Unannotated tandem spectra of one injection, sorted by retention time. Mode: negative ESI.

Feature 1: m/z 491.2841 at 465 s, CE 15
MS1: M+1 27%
83.0154|155 86.0026|186 147.8889|141 160.9890|186 173.0935|577 179.0701|150 187.8852|146 197.1551|91 216.7602|68 223.0768|95 231.9451|155 245.1157|1000 245.9926|77 246.1188|671 248.0981|77 268.0716|64 271.0389|77 273.1839|168 289.1049|937 290.1101|82 303.7120|209 313.0341|268 315.1957|373 315.2516|77 317.2126|132 319.1916|150 339.8630|105 355.0738|123 357.0910|282 357.1001|100 402.0254|73 418.4521|73 425.2516|141 439.9065|136 446.2616|100 491.2816|332

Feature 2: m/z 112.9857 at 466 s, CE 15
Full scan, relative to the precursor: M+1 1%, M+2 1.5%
97.9311|281 99.9262|1000 100.0341|82 106.1657|181

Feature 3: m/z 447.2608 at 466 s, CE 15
72.9945|511 96.9596|755 97.9320|355 130.9655|422 152.9130|489 154.9943|1000 157.0501|333 162.9087|444 183.0178|489 190.0732|444 209.1049|422 221.1512|400 226.8982|333 249.8298|422 264.2932|422 267.8186|333 308.3329|911 313.2433|422 323.7454|489 327.8086|667 328.0225|489 336.0232|311 373.3725|733 378.1379|444 396.1586|755 401.1294|355 447.2575|667

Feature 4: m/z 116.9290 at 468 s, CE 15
70.0469|185 99.9269|617 100.0702|381 100.9261|556 116.9290|1000

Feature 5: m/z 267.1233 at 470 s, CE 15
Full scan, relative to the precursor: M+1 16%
267.1870|1000

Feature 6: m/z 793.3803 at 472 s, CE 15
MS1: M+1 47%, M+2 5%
101.0235|153 112.9867|357 114.9894|265 205.0708|143 225.0395|286 289.1007|388 343.8404|265 367.1259|367 397.1071|173 505.9502|173 511.2749|296 584.2974|357 615.3253|163 653.0841|194 704.3644|265 725.3972|1000 726.4119|194 747.3649|867 748.3608|153 748.3823|888 749.3542|224 749.3817|306 759.6081|398 793.3851|506

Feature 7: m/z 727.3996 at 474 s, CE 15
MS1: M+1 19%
59.0138|413 73.0281|539 128.0115|524 137.0951|381 146.9234|270 222.8487|301 238.8422|301 367.1163|254 394.8240|254 397.2173|238 517.3470|1000 545.7367|381 643.3015|222 717.7930|333 724.7037|238 725.3749|270

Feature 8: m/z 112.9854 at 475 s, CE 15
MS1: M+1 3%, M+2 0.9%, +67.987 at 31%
99.9253|1000

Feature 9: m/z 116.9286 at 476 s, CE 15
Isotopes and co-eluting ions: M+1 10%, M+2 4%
50.9061|83 70.0402|104 94.1255|69 99.9263|1000 99.9636|110 100.9249|78 101.0237|151 116.9270|201 116.9313|84

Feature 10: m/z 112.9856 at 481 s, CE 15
99.9273|1000

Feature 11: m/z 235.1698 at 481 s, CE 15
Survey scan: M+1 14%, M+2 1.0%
96.9608|735 123.9842|1000 146.9170|765 167.0824|441 191.1093|441 198.9011|588 210.9050|794

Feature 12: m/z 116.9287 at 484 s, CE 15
61.8844|112 72.0406|142 92.9002|104 94.1315|202 94.8563|246 99.9258|1000 100.9265|366 100.9530|194 116.9295|642

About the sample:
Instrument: Waters SYNAPT G2-S
